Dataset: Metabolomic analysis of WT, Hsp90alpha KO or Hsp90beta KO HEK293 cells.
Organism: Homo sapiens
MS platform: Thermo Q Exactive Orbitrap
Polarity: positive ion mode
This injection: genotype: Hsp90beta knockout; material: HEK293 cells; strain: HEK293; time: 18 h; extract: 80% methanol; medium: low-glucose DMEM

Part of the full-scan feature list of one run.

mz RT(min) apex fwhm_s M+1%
81.045 0.39 1.5e6 45 -
102.128 0.48 2.2e6 43 -
102.128 1.01 2.1e6 17 -
81.045 1.10 1.4e6 20 -
102.128 1.28 2.2e6 28 -
556.369 1.78 4.7e5 11 26
600.395 1.78 4.2e5 12 35
760.584 1.80 1.5e6 12 48
542.353 1.80 1.1e6 12 27
498.327 1.80 9.6e5 13 32
528.337 1.80 8.3e5 12 30
758.568 1.80 8.0e5 11 49
786.600 1.80 6.0e5 12 51
586.379 1.80 5.9e5 12 32
620.436 1.80 4.3e5 12 40
384.295 1.82 3.8e6 13 20
484.311 1.82 1.6e6 13 24
440.285 1.82 1.4e6 15 23
732.553 1.82 9.5e5 11 46
488.358 1.82 6.3e5 12 34
532.384 1.82 6.2e5 12 34
576.410 1.82 5.8e5 12 36
444.331 1.82 5.6e5 15 25
470.295 1.82 5.6e5 15 25
354.285 1.84 7.5e7 15 19
83.060 1.84 3.9e6 6 -
415.211 1.84 1.9e6 16 27
432.237 1.84 1.2e6 15 25
426.269 1.84 1.1e6 13 20
382.243 1.84 8.9e5 13 20
338.217 1.84 4.2e5 12 13
404.206 1.92 4.0e5 17 27
298.222 1.96 4.1e5 12 14
238.143 2.05 4.8e5 12 16
81.045 2.07 1.5e6 54 -
83.060 2.19 2.7e6 20 -
81.045 2.24 1.5e6 20 -
102.128 2.55 2.1e6 9 -
81.045 2.55 1.4e6 5 -
83.060 2.57 1.7e6 15 -
114.091 2.68 3.1e6 31 -
102.128 2.68 2.2e6 11 -
81.045 2.68 1.4e6 12 -
267.145 2.84 7.4e5 12 12
102.128 2.86 2.2e6 5 -
81.045 2.86 1.5e6 12 -
124.087 2.90 1.1e6 195 -
102.128 3.08 2.2e6 7 -
298.097 3.10 1.6e6 48 12
102.128 3.13 2.2e6 11 -
123.055 3.24 1.3e6 41 9
95.060 3.44 5.3e5 173 -
102.128 3.46 2.2e6 16 -
167.093 3.46 6.5e5 28 8
81.045 3.63 1.5e6 7 -
83.060 3.83 2.3e6 74 -
152.071 3.85 1.6e6 20 8
134.060 3.85 4.5e5 16 9
170.081 3.87 1.4e7 21 9
81.045 4.14 1.5e6 16 -
102.128 4.20 2.1e6 11 -
168.065 4.20 5.6e5 18 10
246.170 4.23 6.4e6 41 13
81.045 4.42 1.5e6 9 -
102.128 4.45 2.2e6 9 -
81.045 4.80 1.5e6 13 -
83.060 4.82 2.4e6 5 -
232.154 4.89 1.2e7 25 13
102.128 4.93 2.2e6 9 -
124.087 5.04 8.4e5 40 -
102.128 5.08 2.4e6 13 -
81.045 5.28 1.3e6 9 -
102.128 5.33 2.4e6 11 -
102.128 5.39 2.4e6 5 -
227.125 5.41 1.3e6 13 9
114.066 5.44 1.7e7 17 0
136.048 5.44 1.9e6 16 4
115.069 5.44 7.8e5 17 -
130.159 5.54 1.7e6 227 -
114.091 5.65 6.1e5 10 -
83.060 5.67 3.2e6 20 -
130.159 5.67 1.7e6 10 -
218.130 5.69 5.7e5 19 -
218.138 5.73 1.1e8 19 11
240.120 5.73 1.2e6 19 12
158.117 5.75 1.5e6 18 8
114.091 5.75 6.2e5 5 -
218.127 5.77 6.2e5 21 9
83.060 5.79 3.2e6 51 -
124.087 5.79 7.4e5 67 -
128.953 6.20 4.2e5 29 -
178.086 6.22 7.4e5 18 10
118.086 6.35 4.6e5 31 -
130.159 6.38 1.9e6 39 -
102.128 6.40 3.1e6 27 7
74.096 6.42 4.1e5 30 -
262.164 6.44 6.7e5 18 14
118.086 6.44 4.5e5 5 -
120.081 6.46 4.7e6 14 7
210.050 6.46 1.8e6 19 10
234.077 6.46 5.4e5 34 9
166.086 6.48 6.7e7 15 10
207.113 6.48 5.9e5 12 13
95.060 6.50 4.3e5 18 -
86.096 6.52 8.4e5 5 -
114.091 6.64 6.5e5 55 -
108.081 6.64 5.4e5 76 -
104.070 6.64 4.4e5 35 -
81.045 6.66 1.4e6 19 -
204.123 6.68 4.3e7 16 10
86.096 6.68 6.9e6 7 -
173.128 6.68 1.2e6 13 9
132.096 6.68 8.5e5 10 3
132.098 6.68 6.6e5 10 4
132.097 6.70 9.1e5 12 3
133.099 6.70 4.2e5 16 8
102.128 6.72 3.4e6 22 -
130.086 6.72 4.6e5 16 -
105.042 6.72 4.4e5 43 -
342.169 6.74 7.2e5 13 15
176.066 6.74 6.8e5 16 8
186.112 6.78 4.9e5 17 12
74.096 6.80 4.6e5 24 -
114.091 6.83 7.0e5 22 -
176.139 6.85 1.9e6 15 7
124.087 6.85 6.5e5 23 -
118.086 6.87 3.6e7 15 5
235.165 6.87 4.7e5 10 10
140.068 6.89 2.7e6 12 6
257.147 6.89 4.2e5 10 14
95.060 6.89 4.2e5 11 -
119.090 6.95 1.4e6 5 -
269.088 6.95 9.5e5 17 11
220.118 6.99 1.6e7 13 10
242.099 6.99 1.0e7 13 10
137.046 6.99 3.2e6 17 9
264.081 6.99 7.8e5 18 11
202.107 6.99 5.4e5 13 12
291.069 7.01 2.5e6 19 10
119.090 7.01 9.5e5 8 -
296.086 7.01 5.2e5 19 -
74.096 7.01 4.9e5 12 -
307.043 7.01 4.8e5 23 13
86.096 7.03 8.6e6 7 -
83.060 7.03 2.5e6 17 -
132.096 7.03 8.1e5 11 -
389.159 7.03 4.9e5 15 19
132.102 7.07 1.3e8 16 7
212.095 7.07 1.2e6 152 -
342.170 7.07 7.7e5 12 16
248.149 7.07 4.5e5 15 -
271.096 7.07 4.4e5 39 -
133.099 7.07 4.3e5 11 8
86.096 7.09 8.8e6 9 5
81.045 7.11 1.2e6 16 -
132.097 7.11 7.8e5 12 -
198.087 7.11 6.4e5 12 9
105.042 7.17 4.3e5 92 -
162.076 7.19 6.4e5 12 10
74.096 7.23 4.6e5 10 -
171.076 7.25 5.3e5 15 8
178.086 7.30 7.0e5 14 11
83.060 7.40 2.1e6 16 -
74.096 7.40 4.7e5 6 -
102.128 7.42 3.7e6 47 -
205.097 7.46 8.1e6 15 12
188.070 7.46 4.7e6 15 13
249.061 7.46 5.4e5 15 14
83.060 7.48 2.2e6 23 -
150.058 7.51 4.0e7 14 6
104.053 7.51 8.3e5 14 4
133.032 7.53 5.1e6 14 6
194.022 7.53 6.6e5 16 -
81.045 7.55 1.1e6 39 -
267.058 7.57 4.2e5 11 11
141.066 7.61 1.4e6 13 6
102.128 7.78 3.7e6 8 -
72.081 7.93 1.3e6 5 -
108.081 7.97 6.7e5 53 -
72.081 8.01 2.2e6 5 5
70.065 8.01 1.7e6 5 -
116.074 8.01 1.3e6 18 -
116.065 8.01 5.3e5 6 -
312.122 8.01 4.2e5 12 -
118.086 8.03 3.8e7 15 0
118.077 8.03 6.1e6 6 2
119.089 8.03 2.2e6 15 2
124.087 8.03 6.2e5 15 -
116.065 8.05 8.5e5 16 -
130.159 8.07 2.3e6 102 -
83.060 8.07 1.6e6 17 -
70.065 8.09 2.8e6 8 6
138.052 8.09 1.6e6 11 6
192.576 8.09 5.3e5 10 27
95.060 8.09 4.2e5 136 -
116.071 8.11 1.8e8 15 0
117.074 8.11 1.2e7 15 -
102.128 8.11 4.5e6 32 -
170.092 8.11 2.0e6 18 9
160.034 8.11 1.3e6 18 8
119.080 8.11 9.3e5 16 -
368.166 8.11 8.9e5 10 30
384.143 8.11 8.8e5 10 22
108.081 8.11 7.1e5 10 -
255.065 8.11 6.8e5 17 13
310.107 8.11 6.7e5 11 16
253.115 8.11 6.1e5 10 14
192.074 8.11 4.0e5 12 -
157.097 8.13 4.9e5 15 10
116.075 8.15 1.2e6 15 6
130.159 8.17 2.4e6 26 -
117.068 8.17 5.9e5 9 8
74.096 8.17 5.6e5 61 -
398.123 8.21 7.8e5 10 20
324.086 8.25 4.6e5 12 17
174.014 8.32 6.7e5 19 6
102.128 8.34 4.3e6 26 -
141.066 8.34 8.8e5 19 7
163.133 8.44 1.3e6 409 -
81.045 8.48 1.0e6 12 -
162.112 8.56 7.4e7 15 8
160.133 8.56 5.2e6 14 9
104.107 8.56 4.4e6 4 -
122.081 8.56 1.1e6 7 -
184.094 8.56 5.7e5 12 8
74.096 8.58 6.9e5 11 6
83.060 8.60 2.3e6 41 -
147.121 8.60 1.2e6 15 3
211.069 8.60 5.3e5 20 8
146.117 8.62 1.5e7 15 0
265.111 8.62 5.9e6 12 12
105.110 8.62 1.1e6 11 3
226.045 8.67 8.2e5 16 11
132.102 8.69 1.3e6 52 -
81.045 8.69 1.0e6 5 -
144.102 8.69 9.9e5 14 9
182.081 8.71 3.5e7 16 10
122.081 8.71 1.5e6 14 7
165.051 8.71 1.3e6 156 11
123.044 8.71 5.5e5 15 12
234.077 8.71 5.2e5 55 -
136.076 8.73 4.3e6 15 8
165.054 8.73 3.9e6 14 9
181.028 8.73 3.3e6 191 -
222.055 8.73 1.7e6 67 10
74.096 8.73 6.4e5 139 -
206.077 8.73 6.0e5 69 -
147.044 8.73 5.0e5 14 14
192.024 8.75 1.2e6 33 6
263.146 8.75 7.7e5 64 -
173.092 8.75 6.3e5 10 10
367.081 8.75 5.7e5 14 17
100.112 8.77 5.3e5 14 9
86.096 8.81 3.8e6 9 6
241.049 8.85 6.2e5 49 -
86.096 8.87 4.0e6 11 6
139.050 8.89 5.9e5 14 7
102.128 8.91 4.4e6 27 -
170.092 8.94 1.2e6 14 -
157.061 9.02 5.4e5 16 7
175.108 9.02 4.6e5 14 7
127.050 9.20 7.2e5 14 6
385.128 9.22 1.1e6 16 16
104.070 9.26 1.2e6 36 4
166.053 9.35 6.9e6 13 5
188.035 9.35 1.9e6 12 5
210.017 9.35 6.6e5 13 5
132.066 9.39 4.8e5 5 -
83.060 9.41 1.5e6 18 -
102.128 9.45 4.1e6 13 -
133.074 9.52 3.0e6 9 -
280.091 9.52 2.7e6 9 9
176.040 9.52 5.0e5 9 -
154.058 9.54 3.6e6 11 -
83.060 9.54 2.2e6 7 -
542.231 9.56 4.7e5 8 21
132.067 9.58 4.2e6 15 7
118.086 9.58 7.6e5 19 -
258.110 9.60 2.0e7 16 9
389.179 9.60 2.9e6 16 15
261.120 9.60 8.6e5 17 -
651.317 9.60 5.7e5 11 24
520.248 9.60 4.9e5 11 21
132.071 9.64 3.2e6 16 -
102.128 9.66 4.7e6 12 -
525.284 9.68 5.1e6 12 20
656.353 9.68 8.7e5 12 31
394.215 9.68 6.1e5 14 16
132.086 9.68 5.5e5 14 -
787.422 9.70 7.7e5 12 43
809.404 9.72 5.6e5 14 -
678.335 9.72 5.2e5 16 -
132.081 9.74 3.1e6 25 -
102.055 9.74 2.4e6 5 -
83.060 9.74 2.4e6 21 -
264.143 9.74 1.1e6 17 -
81.045 9.74 1.0e6 116 -
547.268 9.74 4.2e5 18 -
263.146 9.76 5.7e7 17 9
416.197 9.76 9.7e5 19 16
132.077 9.78 4.4e8 25 0
133.080 9.78 2.1e7 25 1
133.074 9.78 5.1e6 23 -
285.128 9.78 1.8e6 23 11
260.135 9.80 1.0e6 11 11
114.066 9.80 8.4e5 29 -
343.164 9.80 4.3e5 18 -
154.058 9.82 4.3e6 17 4
132.082 9.82 3.4e6 25 -
132.072 9.82 3.0e6 13 -
136.048 9.82 1.3e6 28 -
145.984 9.82 4.7e5 12 -
161.092 9.82 4.1e5 14 -
120.065 9.84 6.7e7 14 4
129.066 9.84 1.0e7 14 6
102.055 9.84 4.2e6 9 4
132.070 9.84 1.1e6 22 -
132.101 9.84 1.0e6 6 -
121.069 9.85 2.8e6 10 13
93.065 9.85 2.5e6 9 -
74.060 9.85 2.4e6 13 2
88.112 9.85 5.0e5 207 -
170.032 9.85 4.1e5 12 -
90.055 9.87 2.1e7 5 4
178.058 9.87 2.3e6 8 7
164.029 9.87 8.1e5 8 -
287.146 9.87 7.4e5 11 -
131.082 9.87 5.2e5 17 -
200.040 9.87 4.1e5 8 -
156.077 9.89 5.4e7 16 7
110.071 9.89 1.2e6 14 7
157.074 9.89 5.7e5 14 -
83.060 9.93 2.1e6 4 -
291.021 9.93 5.1e5 8 -
90.055 9.95 1.8e7 10 -
247.057 9.97 4.2e6 11 7
146.092 9.97 3.1e6 12 6
269.039 9.97 2.3e6 10 8
102.055 9.97 2.1e6 6 -
147.076 9.97 8.1e5 4 -
196.073 9.97 5.5e5 14 -
344.088 9.99 1.1e6 7 12
356.077 9.99 1.1e6 7 11
83.060 10.01 2.0e6 10 -
163.133 10.01 1.6e6 91 -
92.016 10.01 4.5e5 12 -
110.027 10.03 1.1e7 12 2
322.106 10.03 5.6e6 10 12
235.041 10.03 1.2e6 10 4
485.070 10.07 8.8e5 8 10
245.080 10.07 4.4e5 15 -
610.085 10.09 5.4e5 8 15
133.074 10.13 1.6e6 10 -
132.072 10.13 9.6e5 8 -
126.022 10.15 9.8e7 13 0
167.048 10.15 6.0e6 13 4
127.025 10.15 2.2e6 13 -
361.182 10.15 1.2e6 9 12
349.117 10.15 1.2e6 7 11
132.102 10.15 1.1e6 30 -
251.123 10.15 9.1e5 8 -
127.021 10.15 7.2e5 12 -
124.087 10.15 6.3e5 490 -
229.118 10.15 5.7e5 17 -
102.128 10.17 5.7e6 45 -
251.036 10.17 5.1e6 12 5
143.048 10.17 3.3e6 13 -
293.145 10.17 1.3e6 8 9
522.120 10.17 1.3e6 9 13
130.044 10.17 9.6e5 12 -
376.050 10.17 8.7e5 11 9
647.134 10.17 6.0e5 8 28
132.066 10.17 5.8e5 40 -
132.072 10.17 5.1e5 6 -
772.148 10.17 4.6e5 9 32
897.163 10.17 4.5e5 7 30
84.044 10.19 5.3e6 9 -
501.066 10.19 1.2e6 11 6
114.091 10.19 8.9e5 133 -
626.080 10.19 8.2e5 12 -
282.118 10.19 6.7e5 19 21
773.076 10.19 6.7e5 19 -
126.017 10.19 5.9e5 14 -
147.070 10.21 3.5e6 12 -
130.159 10.21 3.3e6 110 -
130.055 10.21 1.6e6 14 -
147.068 10.21 1.2e6 14 -
131.047 10.21 8.1e5 15 -
215.069 10.21 6.7e5 11 -
130.042 10.21 5.4e5 12 -
783.080 10.21 5.3e5 9 -
108.081 10.23 8.3e5 135 -
785.077 10.23 5.3e5 12 -
787.073 10.23 4.1e5 9 -
147.076 10.25 5.0e8 15 0
130.050 10.25 2.3e8 15 0
148.079 10.25 3.2e7 15 16
171.076 10.25 1.6e7 14 8
90.055 10.25 1.1e7 14 -
101.071 10.25 3.0e6 14 6
